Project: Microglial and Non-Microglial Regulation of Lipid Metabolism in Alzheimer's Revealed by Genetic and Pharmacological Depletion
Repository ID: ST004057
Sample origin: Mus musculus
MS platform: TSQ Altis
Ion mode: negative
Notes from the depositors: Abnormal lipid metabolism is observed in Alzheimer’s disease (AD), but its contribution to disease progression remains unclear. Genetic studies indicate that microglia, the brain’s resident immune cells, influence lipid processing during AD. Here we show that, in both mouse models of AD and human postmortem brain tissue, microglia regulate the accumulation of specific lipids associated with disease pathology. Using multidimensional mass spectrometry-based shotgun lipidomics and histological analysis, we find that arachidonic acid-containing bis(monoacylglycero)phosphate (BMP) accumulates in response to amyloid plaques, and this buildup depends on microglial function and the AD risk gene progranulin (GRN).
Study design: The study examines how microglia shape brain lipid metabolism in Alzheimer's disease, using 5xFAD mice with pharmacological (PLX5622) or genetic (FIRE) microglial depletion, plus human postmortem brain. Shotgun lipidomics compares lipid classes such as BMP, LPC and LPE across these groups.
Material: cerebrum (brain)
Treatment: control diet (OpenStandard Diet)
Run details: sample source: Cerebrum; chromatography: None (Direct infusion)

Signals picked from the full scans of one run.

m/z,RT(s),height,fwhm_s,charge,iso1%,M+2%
839.6,6,8.7e3,8,-,-,-
808.0,6,8.5e3,4,-,-,-
675.5,6,8.5e3,6,-,-,-
617.6,6,8.0e3,6,-,-,-
749.4,6,7.9e3,5,-,-,-
785.2,6,7.8e3,3,-,-,-
981.1,6,7.7e3,6,-,-,-
947.2,6,7.6e3,9,-,-,-
736.5,6,7.6e3,10,-,-,-
855.2,6,7.5e3,11,-,-,-
655.9,6,7.4e3,6,-,-,-
883.7,7,2.8e4,4,-,-,-
820.7,7,2.6e4,8,-,-,-
905.5,7,2.4e4,4,-,-,-
718.7,7,2.0e4,5,1,41,-
789.6,7,2.0e4,7,-,-,-
898.5,7,1.8e4,6,-,-,-
695.5,7,1.7e4,6,1,34,-
810.6,7,1.7e4,3,-,-,-
851.7,7,1.6e4,10,-,-,-
684.6,7,1.5e4,8,-,-,-
797.3,7,1.3e4,6,-,-,-
711.4,7,1.3e4,6,-,-,-
823.6,7,1.3e4,2,-,-,-
807.3,7,1.1e4,6,-,-,-
787.6,7,1.1e4,5,-,-,-
690.3,7,1.1e4,2,-,-,-
672.5,7,1.0e4,8,-,-,-
950.5,7,9.7e3,5,-,-,-
825.5,7,9.3e3,4,-,-,-
928.6,7,9.2e3,5,-,-,-
737.1,7,9.1e3,5,-,-,-
646.1,7,8.6e3,4,-,-,-
607.1,7,8.3e3,15,-,-,-
983.7,7,8.1e3,5,-,-,-
830.1,7,3.5e3,6,-,-,-
795.8,8,1.5e4,3,-,-,-
934.7,8,1.1e4,7,-,-,-
968.7,8,1.1e4,10,-,-,-
745.1,8,8.9e3,8,-,-,-
882.8,9,1.8e4,6,-,-,-
860.0,9,6.2e3,6,-,-,-
895.9,10,1.5e4,11,-,-,-
691.1,10,1.1e4,5,-,-,-
742.8,10,7.8e3,6,-,-,-
682.5,10,4.6e3,6,-,-,-
650.2,10,4.3e3,5,-,-,-
916.7,10,8.7e3,4,-,-,-
739.6,10,5.8e3,10,-,-,-
830.8,10,5.3e3,6,-,-,-
768.0,10,5.1e3,4,-,-,-
839.9,10,4.2e3,3,-,-,-
840.8,11,2.3e4,4,-,-,-
883.8,11,1.4e4,3,-,-,-
772.7,11,1.3e4,5,1,61,-
809.3,11,1.1e4,4,-,-,-
958.3,11,9.8e3,6,-,-,-
602.8,11,8.6e3,5,-,-,-
710.9,11,8.6e3,6,-,-,-
876.8,11,7.1e3,6,-,-,-
999.7,11,6.0e3,6,-,-,-
724.6,11,5.6e3,4,-,-,-
911.4,11,5.0e3,6,-,-,-
694.7,11,3.3e3,8,-,-,-
801.3,11,2.7e3,5,-,-,-
928.3,12,7.3e3,5,-,-,-
641.1,12,7.3e3,3,-,-,-
957.4,12,6.9e3,8,-,-,-
823.0,12,5.8e3,6,-,-,-
914.6,12,4.5e3,4,-,-,-
948.4,12,3.9e3,5,-,-,-
783.1,12,3.2e3,6,-,-,-
760.3,13,6.6e3,9,-,-,-
695.6,13,6.1e3,3,-,-,-
918.5,13,5.5e3,5,-,-,-
658.5,14,9.2e3,6,-,-,-
721.8,14,8.0e3,6,-,-,-
922.4,14,7.7e3,8,-,-,-
740.9,14,7.6e3,8,-,-,-
915.1,14,7.6e3,6,-,-,-
953.9,14,7.0e3,3,-,-,-
712.5,14,6.6e3,5,-,-,-
627.7,14,6.6e3,9,-,-,-
948.8,14,5.7e3,4,-,-,-
935.8,14,4.5e3,8,-,-,-
630.7,14,4.4e3,8,-,-,-
892.4,14,4.1e3,5,-,-,-
792.8,14,1.6e4,5,-,-,-
869.8,14,1.0e4,2,-,-,-
810.8,14,9.9e3,6,-,-,-
729.6,14,8.2e3,6,-,-,-
972.0,14,7.6e3,9,-,-,-
922.9,14,7.4e3,6,-,-,-
761.5,14,6.6e3,6,-,-,-
671.3,14,5.5e3,11,-,-,-
797.7,14,5.4e3,8,-,-,-
938.1,14,4.4e3,10,-,-,-
662.6,14,4.2e3,6,-,-,-
665.5,14,3.0e3,6,-,-,-
836.6,15,3.6e4,3,1,41,-
776.6,15,1.5e4,6,1,36,-
849.7,15,1.4e4,5,1,69,-
885.2,15,1.3e4,5,-,-,-
942.4,15,1.3e4,5,-,-,-
977.6,15,1.2e4,6,-,-,-
967.6,15,1.1e4,5,-,-,-
856.5,15,1.1e4,6,-,-,-
818.6,15,1.1e4,6,-,-,-
932.4,15,1.0e4,3,1,71,-
946.7,15,9.0e3,9,-,-,-
882.6,15,8.5e3,14,-,-,-
825.6,15,8.5e3,6,-,-,-
919.5,15,8.3e3,6,-,-,-
831.4,15,7.8e3,6,-,-,-
756.9,15,7.8e3,6,-,-,-
753.9,15,7.5e3,4,-,-,-
824.9,15,7.5e3,8,-,-,-
966.3,15,7.2e3,2,-,-,-
643.5,15,7.2e3,5,1,54,-
983.6,15,6.9e3,5,-,-,-
937.6,15,6.8e3,3,-,-,-
960.0,15,6.5e3,6,-,-,-
868.5,15,6.5e3,10,-,-,-
736.8,15,6.4e3,6,-,-,-
659.5,15,6.4e3,5,-,-,-
769.7,15,6.4e3,5,-,-,-
958.8,15,6.3e3,2,-,-,-
783.8,15,5.8e3,6,-,-,-
998.5,15,5.6e3,5,-,-,-
865.8,15,5.4e3,5,-,-,-
955.9,15,4.6e3,7,-,-,-
785.6,15,4.2e3,12,-,-,-
614.0,15,3.8e3,6,-,-,-
728.2,16,1.8e4,4,-,-,-
778.1,16,1.1e4,12,-,-,-
814.5,16,9.3e3,9,1,61,-
742.7,16,9.0e3,5,-,-,-
699.5,16,8.9e3,3,-,-,-
996.8,16,8.8e3,5,-,-,-
872.0,16,8.4e3,6,-,-,-
753.0,16,7.9e3,9,-,-,-
628.6,16,6.7e3,4,-,-,-
846.8,16,6.3e3,4,-,-,-
931.4,16,6.3e3,8,-,-,-
713.4,16,5.5e3,6,-,-,-
820.3,16,5.4e3,8,-,-,-
950.3,16,5.3e3,4,-,-,-
853.5,16,5.1e3,11,-,-,-
725.2,16,3.8e3,10,-,-,-
877.4,16,3.7e3,6,-,-,-
841.7,17,1.2e4,7,-,-,-
601.1,17,1.2e4,3,-,-,-
929.3,17,1.1e4,4,-,-,-
803.1,17,9.5e3,3,-,-,-
639.2,17,8.3e3,4,-,-,-
913.8,17,8.2e3,5,-,-,-
702.5,17,8.2e3,6,-,-,-
973.3,17,8.2e3,6,1,84,-
930.7,17,6.5e3,9,-,-,-
602.6,17,6.3e3,4,-,-,-
972.5,17,5.1e3,6,-,-,-
806.1,17,4.9e3,6,-,-,-
939.6,17,4.5e3,6,-,-,-
985.3,17,3.9e3,14,-,-,-
956.2,17,3.4e3,5,-,-,-
621.7,17,3.4e3,6,-,-,-
801.8,17,3.2e3,7,-,-,-
697.0,17,2.1e3,6,-,-,-
886.6,18,2.5e4,10,-,-,-
613.3,18,1.3e4,4,-,-,-
720.5,18,1.2e4,5,-,-,-
703.5,18,1.1e4,5,-,-,-
795.7,18,1.0e4,7,-,-,-
928.6,18,8.7e3,6,-,-,-
646.5,18,8.7e3,6,-,-,-
910.5,18,8.3e3,5,-,-,-
899.7,18,7.5e3,6,-,-,-
974.8,18,7.4e3,7,-,-,-
906.8,18,7.3e3,4,-,-,-
999.2,18,7.1e3,2,-,-,-
978.9,18,7.1e3,6,-,-,-
722.4,18,6.6e3,3,-,-,-
872.5,18,6.5e3,6,-,-,-
894.5,18,6.3e3,6,-,-,-
641.5,18,6.0e3,5,-,-,-
677.6,18,6.0e3,6,-,-,-
784.8,18,4.6e3,10,-,-,-
663.0,18,4.4e3,5,-,-,-
985.8,18,3.9e3,5,1,71,-
897.8,18,3.1e3,4,-,-,-
799.5,18,2.5e3,6,-,-,-
903.5,18,1.1e4,3,1,84,-
829.1,18,1.0e4,5,-,-,-
822.5,18,7.5e3,6,-,-,-
861.1,18,7.2e3,5,-,-,-
865.4,18,6.9e3,10,-,-,-
734.0,18,5.8e3,4,-,-,-
664.9,18,4.3e3,9,-,-,-
779.6,19,1.5e4,2,-,-,-
866.9,19,1.0e4,8,-,-,-
805.6,19,7.9e3,14,-,-,-
847.7,19,7.8e3,10,-,-,-
609.4,19,7.1e3,6,-,-,-
954.6,19,6.2e3,11,-,-,-
611.6,19,6.2e3,7,-,-,-
819.7,19,5.2e3,9,-,-,-
874.2,19,5.0e3,6,-,-,-
627.4,19,4.9e3,10,-,-,-
917.2,19,4.7e3,8,-,-,-
635.1,19,4.0e3,3,-,-,-
728.7,20,1.4e4,7,-,-,-
709.8,20,1.4e4,4,-,-,-
726.7,20,1.2e4,6,-,-,-
905.6,20,1.2e4,6,1,70,-
827.0,20,1.1e4,5,-,-,-
830.5,20,9.4e3,8,-,-,-
888.4,20,7.9e3,5,-,-,-
983.4,20,4.6e3,7,-,-,-
852.3,20,4.5e3,7,-,-,-
617.3,20,4.3e3,5,-,-,-
687.5,21,1.7e4,8,-,-,-
806.7,21,1.2e4,10,1,59,-
994.2,21,8.3e3,5,-,-,-
787.7,21,7.8e3,5,-,-,-
823.0,21,7.1e3,11,-,-,-
850.1,21,6.9e3,6,-,-,-
798.9,21,6.9e3,3,1,74,-
661.2,21,6.8e3,6,-,-,-
966.7,21,4.9e3,6,-,-,-
697.7,21,4.9e3,6,-,-,-
608.9,21,4.0e3,7,-,-,-
694.8,22,6.3e3,4,-,-,-
619.2,22,6.1e3,6,-,-,-
718.1,22,6.1e3,10,-,-,-
978.6,22,5.6e3,9,-,-,-
625.3,22,5.6e3,3,-,-,-
962.5,22,4.6e3,6,-,-,-
693.8,22,4.5e3,13,-,-,-
965.2,22,3.7e3,3,-,-,-
811.9,22,3.6e3,3,-,-,-
895.9,22,2.6e3,5,-,-,-
857.7,22,1.4e4,7,1,69,-
897.6,22,8.8e3,3,1,49,-
712.9,22,8.2e3,5,-,-,-
923.6,22,7.9e3,4,-,-,-
909.4,22,7.3e3,7,-,-,-
737.2,22,6.6e3,7,-,-,-
655.4,22,6.3e3,6,-,-,-
938.6,22,6.2e3,6,-,-,-
981.9,22,6.1e3,7,-,-,-
899.2,22,5.3e3,6,-,-,-
918.5,22,5.2e3,7,-,-,-
614.6,22,4.2e3,3,-,-,-
875.9,22,3.5e3,10,-,-,-
806.5,23,1.4e4,6,-,-,-
748.7,23,1.3e4,6,-,-,-
602.7,23,1.1e4,5,-,-,-
926.6,23,7.7e3,6,-,-,-
805.0,23,6.9e3,5,-,-,-
831.8,23,5.5e3,4,-,-,-
855.9,23,5.4e3,6,1,50,-
843.2,23,5.2e3,5,-,-,-
664.3,23,4.7e3,4,-,-,-
955.3,23,4.6e3,8,-,-,-
665.6,23,4.4e3,3,-,-,-
616.3,23,4.2e3,13,-,-,-
832.7,24,1.5e4,10,-,-,-
813.5,24,1.4e4,6,-,-,-
866.5,24,1.2e4,5,-,-,-
760.7,24,9.4e3,5,-,-,-
959.7,24,8.8e3,5,-,-,-
713.6,24,7.8e3,5,-,-,-
925.2,24,6.1e3,12,-,-,-
670.0,24,5.6e3,8,1,61,-
983.8,24,5.2e3,6,-,-,-
663.5,24,5.1e3,15,-,-,-
940.5,24,4.8e3,10,-,-,-
756.4,24,4.2e3,9,-,-,-
633.5,24,3.3e3,14,-,-,-
610.4,24,2.4e3,7,-,-,-
887.7,25,1.7e4,9,-,-,-
817.4,25,7.7e3,6,-,-,-
800.8,25,7.4e3,6,-,-,-
633.1,25,5.1e3,6,-,-,-
734.6,25,4.8e3,10,-,-,-
973.6,25,4.6e3,10,-,-,-
634.5,25,4.3e3,4,-,-,-
675.1,25,4.1e3,16,-,-,-
932.7,25,2.1e3,5,-,-,-
738.6,26,1.1e4,3,-,-,-
920.4,26,7.4e3,5,-,-,-
716.6,26,6.7e3,7,-,-,-
657.7,26,6.6e3,14,-,-,-
804.0,26,6.4e3,10,-,-,-
638.3,26,6.2e3,11,-,-,-
688.2,26,6.1e3,6,-,-,-
934.6,26,5.4e3,4,1,79,-
956.9,26,4.1e3,5,-,-,-
621.0,26,3.5e3,5,-,-,-
864.7,26,1.2e4,10,-,-,-
744.7,26,1.1e4,7,-,-,-
961.6,26,1.1e4,6,-,-,-
967.3,26,8.3e3,8,-,-,-
711.8,26,7.5e3,5,-,-,-
631.1,26,6.7e3,3,-,-,-
729.8,26,6.4e3,3,-,-,-
988.4,26,6.2e3,7,-,-,-
683.5,26,6.1e3,5,-,-,-
854.7,26,5.8e3,7,-,-,-
603.4,26,5.5e3,10,-,-,-
642.7,26,5.4e3,8,-,-,-
922.9,26,5.0e3,5,-,-,-
733.9,26,4.3e3,6,-,-,-
651.0,26,4.2e3,6,-,-,-
601.7,26,4.0e3,6,-,-,-
900.1,26,3.1e3,7,-,-,-
869.7,26,1.8e3,3,-,-,-
808.7,27,2.8e4,3,-,-,-
862.7,27,1.7e4,6,-,-,-
787.4,27,1.1e4,17,-,-,-
826.6,27,1.1e4,3,-,-,-
845.7,27,1.0e4,4,-,-,-
758.6,27,9.1e3,6,-,-,-
741.6,27,9.0e3,10,-,-,-
816.8,27,8.8e3,15,-,-,-
646.7,27,8.7e3,4,-,-,-
811.2,27,8.4e3,3,-,-,-
815.6,27,8.3e3,3,1,78,-
761.5,27,8.0e3,7,-,-,-
877.9,27,7.9e3,10,-,-,-
876.5,27,6.4e3,13,-,-,-
624.5,27,6.1e3,9,-,-,-
753.5,27,5.3e3,10,-,-,-
951.0,27,5.2e3,6,-,-,-
777.8,27,4.3e3,5,-,-,-
629.4,27,4.3e3,8,-,-,-
987.7,27,4.1e3,3,-,-,-
697.6,27,3.8e3,10,-,-,-
936.0,27,3.8e3,9,-,-,-
668.2,27,2.9e3,6,-,-,-
834.6,28,1.3e5,6,1,47,-
789.7,28,2.0e4,13,-,-,-
796.7,28,1.6e4,6,-,-,-
781.6,28,1.3e4,4,-,-,-
863.2,28,1.2e4,19,-,-,-
723.6,28,1.2e4,5,-,-,-
751.7,28,1.1e4,4,-,-,-
803.6,28,1.0e4,6,-,-,-
765.6,28,8.8e3,6,-,-,-
701.5,28,7.7e3,4,-,-,-
904.8,28,7.7e3,4,-,-,-
993.5,28,6.8e3,6,-,-,-
639.3,28,6.6e3,8,-,-,-
718.6,28,6.4e3,5,-,-,-
999.5,28,6.3e3,14,-,-,-
647.5,28,6.2e3,9,-,-,-
754.8,28,5.7e3,13,-,-,-
969.5,28,5.7e3,6,-,-,-
917.5,28,5.2e3,11,-,-,-
725.7,28,5.1e3,11,-,-,-
707.6,28,5.0e3,4,-,-,-
601.4,28,4.7e3,10,-,-,-
943.1,28,3.8e3,5,-,-,-
667.5,28,3.8e3,6,-,-,-
930.9,28,3.7e3,2,-,-,-
757.6,28,2.5e3,5,-,-,-
878.7,29,1.9e4,3,-,-,-
848.7,29,1.8e4,5,-,-,-
795.7,29,1.8e4,5,-,-,-
762.4,29,1.6e4,5,-,-,-
860.9,29,1.4e4,9,-,-,-
837.6,29,1.3e4,15,-,-,-
846.9,29,1.1e4,8,-,-,-
870.8,29,1.1e4,6,-,-,-
880.6,29,8.5e3,20,1,87,-
625.6,29,7.9e3,5,-,-,-
757.0,29,7.5e3,6,-,-,-
868.7,29,6.7e3,5,1,65,-
689.4,29,6.7e3,17,-,-,-
735.8,29,5.8e3,6,-,-,-
915.6,29,5.5e3,6,-,-,-
706.5,29,5.1e3,6,-,-,-
696.4,29,5.0e3,5,-,-,-
740.8,29,4.7e3,5,-,-,-
615.5,29,4.2e3,6,-,-,-
903.5,29,3.9e3,7,-,-,-
975.9,29,3.5e3,10,-,-,-
698.3,29,3.1e3,7,-,-,-
979.9,29,2.6e3,6,-,-,-
911.4,29,2.4e3,8,-,-,-
617.1,29,2.1e3,6,-,-,-
885.6,30,4.5e4,12,1,66,-
822.6,30,1.5e4,10,1,51,-
858.7,30,1.4e4,11,1,34,-
892.5,30,1.2e4,10,-,-,-
674.5,30,1.1e4,5,-,-,-
772.7,30,9.4e3,5,-,-,-
715.2,30,8.4e3,5,-,-,-
755.6,30,7.9e3,12,-,-,-
991.8,30,7.4e3,5,-,-,-
